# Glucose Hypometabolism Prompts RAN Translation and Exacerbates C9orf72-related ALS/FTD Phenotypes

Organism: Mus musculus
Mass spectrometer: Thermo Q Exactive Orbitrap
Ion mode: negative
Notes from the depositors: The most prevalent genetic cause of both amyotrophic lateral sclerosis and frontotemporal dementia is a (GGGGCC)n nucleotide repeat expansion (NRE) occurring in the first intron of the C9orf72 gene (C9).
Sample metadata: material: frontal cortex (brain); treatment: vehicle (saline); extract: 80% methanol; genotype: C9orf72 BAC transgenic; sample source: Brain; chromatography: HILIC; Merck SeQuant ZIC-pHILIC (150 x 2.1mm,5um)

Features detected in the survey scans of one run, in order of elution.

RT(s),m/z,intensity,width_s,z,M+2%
545,315.003,1.2e5,14,-,-
545,454.911,1.0e5,18,1,17
545,125.900,7.0e4,22,-,-
545,316.034,6.8e4,14,1,-
545,79.957,6.0e4,13,-,-
545,272.972,5.6e4,9,-,-
545,132.982,5.0e4,82,-,-
545,170.833,4.3e4,24,-,-
545,271.105,2.7e4,27,-,-
545,288.996,2.2e4,19,-,-
546,307.070,2.2e5,12,1,-
546,202.968,6.7e4,17,-,-
546,449.097,3.4e4,13,-,-
546,358.923,2.9e4,15,-,-
547,125.991,1.6e5,15,-,-
547,206.994,8.7e4,13,-,-
547,335.065,6.9e4,13,-,-
547,239.040,4.8e4,13,-,-
547,283.035,4.8e4,10,-,-
547,219.045,4.7e4,14,-,-
547,114.031,3.6e4,18,-,-
547,119.039,3.3e4,24,-,-
547,309.101,3.2e4,23,-,-
547,201.088,2.9e4,14,-,-
547,116.043,2.1e4,14,-,-
549,108.996,3.8e4,10,-,-
549,141.022,2.8e4,28,-,-
549,352.104,2.7e4,42,-,-
549,301.023,2.5e4,10,-,-
550,383.114,1.4e5,14,1,-
550,365.075,1.2e5,17,1,-
550,119.030,3.1e4,27,-,-
550,141.012,2.5e4,21,-,-
550,168.836,2.5e4,17,-,-
550,180.030,2.1e4,21,-,-
551,154.051,4.5e4,53,-,-
553,145.062,1.1e5,14,-,-
554,173.056,2.6e5,12,1,-
554,135.971,2.3e5,157,-,-
554,127.076,6.3e4,16,-,-
554,272.883,5.8e4,20,-,-
554,234.976,5.2e4,23,-,-
554,174.962,2.7e4,47,-,-
554,218.997,2.2e4,8,-,-
555,363.093,3.6e4,12,-,-
555,233.924,3.6e4,17,-,-
555,263.012,3.2e4,41,-,-
555,203.023,3.1e4,31,-,-
555,234.921,2.7e4,13,-,-
556,267.072,6.7e4,21,-,-
556,116.972,4.8e4,46,-,-
556,195.906,3.8e4,22,-,-
556,245.043,2.9e4,19,-,-
556,260.772,2.3e4,10,-,-
558,217.836,5.9e4,18,-,-
558,205.083,5.9e4,16,-,-
558,188.905,5.6e4,15,-,-
558,158.910,4.8e4,27,-,-
558,316.739,4.5e4,12,-,-
558,116.928,4.4e4,47,-,-
558,246.981,3.3e4,40,-,-
558,243.123,3.3e4,10,-,-
558,243.027,2.8e4,15,-,-
558,258.921,2.6e4,41,-,-
558,387.026,2.2e4,24,-,-
559,174.954,1.3e5,22,-,-
559,300.921,9.5e4,15,-,-
559,300.870,9.4e4,15,-,-
559,233.978,5.1e4,20,1,-
559,181.009,3.9e4,28,-,-
559,254.961,3.4e4,33,-,-
559,276.931,3.1e4,43,-,-
559,250.986,2.8e4,17,-,-
559,378.847,2.8e4,14,-,-
559,340.924,2.7e4,33,-,-
559,141.022,2.7e4,18,-,-
559,287.911,2.7e4,14,-,-
559,406.902,2.3e4,34,-,-
560,232.924,2.5e5,18,-,-
560,194.906,2.1e5,20,-,-
560,210.931,1.8e5,20,-,-
560,161.009,1.7e5,17,-,-
560,286.912,1.5e5,17,-,-
560,215.837,1.2e5,19,-,-
560,313.931,1.2e5,19,-,-
560,310.902,7.3e4,15,-,-
560,292.946,7.3e4,19,-,-
560,288.909,6.5e4,15,-,-
560,442.962,5.8e4,14,-,-
560,440.946,5.1e4,13,-,-
560,209.934,5.0e4,22,-,-
560,336.898,4.9e4,28,-,-
560,328.964,4.5e4,18,-,-
560,292.891,3.2e4,14,-,-
560,249.007,3.0e4,11,-,-
560,319.935,3.0e4,13,-,-
560,364.889,2.2e4,10,-,-
560,112.023,2.0e4,26,-,-
562,173.957,1.9e5,43,-,-
562,164.038,1.0e5,16,-,-
562,381.031,9.5e4,17,-,-
562,217.083,7.1e4,24,-,-
562,364.984,5.6e4,19,-,-
562,253.093,4.1e4,14,-,-
562,225.007,3.6e4,23,-,-
562,317.002,3.0e4,6,-,-
563,305.081,1.9e5,11,1,-
563,404.938,1.4e5,8,-,-
563,154.947,1.3e5,43,-,-
563,390.981,7.2e4,14,-,-
563,234.999,6.5e4,6,-,-
563,277.051,5.6e4,15,-,-
563,224.803,4.4e4,20,-,-
563,139.007,4.0e4,15,-,-
563,382.995,3.0e4,9,-,-
563,362.969,2.8e4,12,-,-
563,251.041,2.1e4,67,-,-
564,170.997,2.4e5,20,-,-
564,393.080,2.2e5,7,1,-
564,137.986,1.3e5,25,-,-
564,401.057,5.1e4,16,-,-
564,327.960,4.4e4,6,-,-
564,344.038,4.2e4,7,-,-
564,372.970,4.1e4,19,-,-
564,212.835,3.1e4,43,-,-
564,314.930,2.2e4,18,-,-
565,275.054,1.6e5,18,-,-
565,383.046,1.3e5,42,-,-
565,327.012,1.3e5,11,-,-
565,125.900,8.4e4,19,-,-
565,333.059,7.2e4,7,-,-
565,398.119,5.9e4,10,-,-
565,294.069,5.1e4,12,-,-
565,323.098,4.0e4,20,-,-
565,302.000,3.4e4,8,-,-
565,431.103,2.9e4,11,-,-
565,210.033,2.8e4,18,-,-
565,279.098,2.5e4,23,-,-
565,292.031,2.5e4,9,-,-
565,237.950,2.4e4,19,-,-
565,215.056,2.2e4,20,-,-
567,302.072,1.5e5,7,-,-
567,176.056,6.1e4,10,-,-
567,253.009,3.5e4,7,-,-
567,410.098,3.3e4,5,-,-
567,338.004,3.1e4,9,-,-
567,214.833,3.0e4,42,-,-
567,229.000,2.7e4,26,-,-
567,391.020,2.4e4,54,-,-
567,189.077,2.2e4,18,-,-
568,215.033,1.6e5,10,-,-
568,242.052,1.1e5,9,-,-
568,221.066,9.6e4,57,-,-
568,421.028,9.1e4,11,-,-
568,253.031,8.6e4,36,-,-
568,241.094,8.3e4,9,-,-
568,217.029,5.7e4,12,-,-
568,341.072,5.5e4,7,-,-
568,469.167,3.9e4,6,-,-
568,119.039,3.6e4,21,-,-
568,130.957,2.8e4,65,-,-
568,249.061,2.3e4,24,-,-
568,278.088,2.1e4,5,-,-
568,230.103,2.0e4,15,-,-
569,143.035,2.2e5,410,-,-
569,175.072,1.6e5,9,-,-
569,226.012,1.5e5,88,-,-
569,232.094,7.1e4,12,-,-
569,320.062,7.1e4,10,-,-
569,540.216,6.8e4,10,-,-
569,302.052,4.6e4,11,-,-
569,177.034,4.6e4,29,-,-
569,215.039,2.9e4,8,-,-
569,308.098,2.3e4,5,-,-
569,161.035,2.3e4,69,-,-
569,419.178,2.1e4,6,-,-
569,128.040,2.1e4,11,-,-
569,361.125,2.1e4,6,-,-
570,122.025,1.5e5,42,-,-
570,169.098,1.2e5,25,-,-
570,324.057,1.0e5,10,-,-
570,125.900,8.3e4,5,-,-
570,784.149,5.7e4,13,1,-
570,454.167,5.5e4,12,-,-
570,775.336,5.3e4,6,-,-
570,431.141,5.3e4,7,-,-
570,573.219,4.4e4,8,-,-
570,671.285,4.2e4,8,-,-
570,427.126,3.6e4,5,-,-
570,171.020,3.6e4,42,-,-
570,644.267,3.5e4,7,-,-
570,217.108,3.5e4,10,-,-
570,364.052,3.3e4,11,-,-
570,338.120,3.1e4,10,-,-
570,134.865,2.6e4,8,-,-
570,100.012,2.1e4,32,-,-
571,292.072,1.2e5,11,-,-
571,302.101,1.1e5,11,-,-
571,318.096,5.9e4,8,-,-
571,413.131,4.8e4,10,-,-
571,911.442,4.4e4,8,-,-
571,171.006,4.3e4,11,-,-
571,346.127,3.5e4,11,-,-
571,270.065,2.8e4,8,-,-
571,172.061,2.2e4,44,-,-
571,223.082,2.1e4,16,-,-
571,442.167,2.0e4,12,-,-
573,213.007,4.8e4,11,-,-
573,259.129,2.3e4,20,-,-
573,152.986,2.1e4,10,-,-
574,304.027,1.7e5,24,-,-
574,649.303,1.6e5,12,1,-
574,342.054,1.3e5,13,-,-
574,197.012,1.3e5,13,-,-
574,370.146,1.2e5,14,1,-
574,253.019,8.0e4,12,-,-
574,150.049,6.0e4,17,-,-
574,306.046,4.9e4,12,-,-
574,304.068,4.8e4,8,-,-
574,245.043,3.7e4,12,-,-
574,119.030,3.4e4,11,-,-
574,170.082,3.1e4,51,-,-
574,199.170,2.7e4,21,-,-
574,130.077,2.6e4,14,-,-
574,139.040,2.5e4,47,-,-
575,310.125,3.0e5,19,-,-
575,88.062,1.3e5,17,-,-
575,288.051,1.1e5,18,-,-
575,518.234,9.8e4,11,1,-
575,237.124,7.9e4,53,-,-
575,125.900,7.7e4,14,-,-
575,163.061,6.5e4,23,-,-
575,780.372,5.5e4,11,-,-
575,119.025,3.8e4,16,-,-
575,88.035,2.4e4,14,-,-
576,129.859,7.3e4,12,-,-
576,321.105,6.0e4,14,-,-
576,87.927,3.9e4,11,-,-
576,238.108,3.7e4,33,-,-
576,257.176,3.2e4,77,-,-
576,87.045,2.3e4,55,-,-
577,297.108,1.4e5,10,-,-
577,226.050,1.4e5,14,-,-
577,299.087,9.6e4,23,-,-
577,228.039,7.5e4,19,-,-
577,130.266,6.6e4,6,-,-
577,220.093,6.4e4,11,-,-
577,282.033,5.2e4,17,-,-
577,118.918,4.9e4,19,-,-
577,273.109,3.3e4,7,-,-
577,152.071,3.1e4,36,-,-
577,228.030,2.9e4,13,-,-
577,88.988,2.6e4,16,-,-
579,166.039,3.0e5,12,-,-
579,89.037,1.3e5,12,-,-
579,916.478,1.2e5,11,1,-
579,262.128,9.4e4,11,-,-
579,89.047,7.5e4,8,-,-
579,97.028,6.2e4,13,-,-
579,118.023,4.6e4,92,-,-
579,228.064,3.9e4,14,-,-
579,430.147,3.8e4,13,-,-
579,299.105,3.7e4,10,-,-
579,284.110,3.1e4,13,-,-
579,690.316,3.1e4,10,-,-
579,559.246,2.5e4,7,-,-
580,283.029,2.5e5,14,-,-
580,168.036,1.0e5,12,-,-
580,322.089,8.4e4,17,-,-
580,205.035,6.8e4,13,-,-
580,341.149,5.9e4,28,-,-
580,279.035,5.1e4,11,-,-
580,359.099,4.6e4,16,-,-
580,173.045,4.4e4,33,-,-
580,427.146,4.0e4,8,-,-
580,96.020,3.9e4,28,-,-
580,247.118,3.9e4,10,-,-
580,159.102,3.4e4,6,-,-
580,311.129,3.4e4,19,-,-
580,214.044,2.9e4,19,-,-
580,313.040,2.8e4,4,-,-
580,185.045,2.7e4,36,-,-
580,182.046,2.4e4,62,-,-
581,211.083,2.6e5,11,-,-
581,88.018,1.6e5,13,-,-
581,211.039,1.5e5,12,-,-
581,293.997,1.1e5,17,-,-
581,130.071,7.8e4,11,-,-
581,545.252,6.6e4,23,-,-
581,88.045,4.2e4,6,-,-
581,202.083,4.2e4,7,-,-
581,445.157,3.7e4,7,-,-
581,227.023,3.6e4,14,-,-
581,304.981,3.2e4,10,-,-
581,191.039,3.1e4,47,-,-
581,138.987,2.9e4,80,-,-
581,97.004,2.8e4,24,-,-
581,251.003,2.7e4,6,-,-
581,208.993,2.3e4,6,-,-
581,360.011,2.3e4,10,-,-
582,359.150,6.7e4,12,-,-
582,273.120,3.9e4,12,-,-
582,301.067,3.3e4,7,-,-
582,139.051,3.0e4,121,-,-
582,367.105,2.7e4,7,-,-
582,129.092,2.7e4,60,-,-
582,119.001,2.5e4,83,-,-
583,135.031,7.1e4,31,-,-
583,248.071,6.8e4,12,-,-
583,98.967,5.9e4,59,-,-
583,215.114,5.8e4,10,-,-
583,414.183,3.1e4,17,-,-
583,272.073,2.6e4,8,-,-
583,180.030,2.0e4,22,-,-
585,152.044,1.5e5,23,-,-
585,361.007,9.7e4,20,-,-
585,676.321,7.3e4,22,-,-
585,297.046,5.7e4,13,-,-
585,98.007,4.5e4,10,-,-
585,203.067,4.4e4,12,-,-
585,115.051,2.4e4,48,-,-
585,203.056,2.3e4,50,-,-
585,141.055,2.2e4,74,-,-
586,110.036,1.8e5,28,-,-
586,239.140,5.5e4,51,-,-
586,190.072,5.3e4,11,-,-
586,143.046,4.3e4,31,-,-
586,807.390,3.8e4,5,-,-
586,118.045,3.5e4,6,-,-
586,150.019,3.3e4,89,-,-
586,99.045,2.8e4,13,-,-
586,115.015,2.7e4,107,-,-
586,250.072,2.6e4,6,-,-
586,391.020,2.5e4,10,-,-
586,134.024,2.0e4,16,-,-
587,228.081,2.8e5,13,1,-
587,108.020,1.8e5,19,-,-
587,210.983,1.6e5,43,-,-
587,214.039,1.4e5,10,-,-
587,118.054,1.1e5,11,-,-
587,436.164,9.8e4,12,-,-
587,125.047,7.6e4,32,-,-
587,113.048,6.1e4,23,-,-
587,169.007,5.8e4,11,-,-
587,188.020,5.0e4,31,-,-
587,238.050,5.0e4,10,-,-
587,208.039,4.7e4,12,-,-
587,276.018,4.1e4,19,-,-
587,128.046,3.6e4,30,-,-
587,335.073,3.4e4,8,-,-
587,178.051,2.4e4,22,-,-
587,199.097,2.4e4,46,-,-
587,306.100,2.2e4,7,-,-
587,124.051,2.1e4,27,-,-
587,163.015,2.0e4,28,-,-
588,189.040,2.8e5,11,-,-
588,472.178,1.7e5,12,1,-
588,141.980,1.3e5,11,-,-
588,290.088,8.3e4,12,-,-
588,72.993,7.2e4,92,-,-
588,119.048,6.7e4,12,-,-
588,378.104,6.7e4,8,-,-
588,300.002,5.4e4,10,-,-
588,353.083,4.4e4,8,-,-
588,249.120,4.4e4,10,-,-
588,318.012,4.3e4,10,-,-
588,164.035,4.3e4,110,-,-
588,230.067,3.3e4,10,-,-
588,162.041,3.2e4,19,-,-
588,142.014,3.0e4,39,-,-
588,138.031,3.0e4,104,-,-
588,381.132,2.9e4,8,-,-
588,158.126,2.7e4,30,-,-
588,227.092,2.7e4,43,-,-
588,124.988,2.5e4,7,-,-
588,112.020,2.4e4,24,-,-
589,74.025,3.0e5,13,-,-
589,341.108,1.7e5,15,1,-
589,72.009,1.6e5,11,-,-
589,328.078,1.0e5,13,-,-
589,242.052,8.5e4,12,-,-
589,358.135,5.1e4,12,-,-
589,209.989,3.6e4,13,-,-
589,215.092,3.1e4,29,-,-
589,125.044,3.0e4,11,-,-
589,327.104,2.8e4,8,-,-
589,589.216,2.3e4,5,-,-
591,460.167,1.7e5,10,1,-
591,215.033,1.7e5,13,-,-
591,161.045,1.5e5,67,-,-
591,212.023,9.6e4,10,1,-
591,245.114,7.9e4,11,-,-
591,346.089,5.7e4,15,-,-
591,83.014,4.8e4,62,-,-
591,305.062,3.9e4,13,-,-
591,320.062,3.6e4,24,-,-
591,88.988,3.3e4,26,-,-
591,188.068,3.3e4,11,-,-
591,184.028,3.1e4,10,-,-
591,262.056,2.9e4,8,-,-
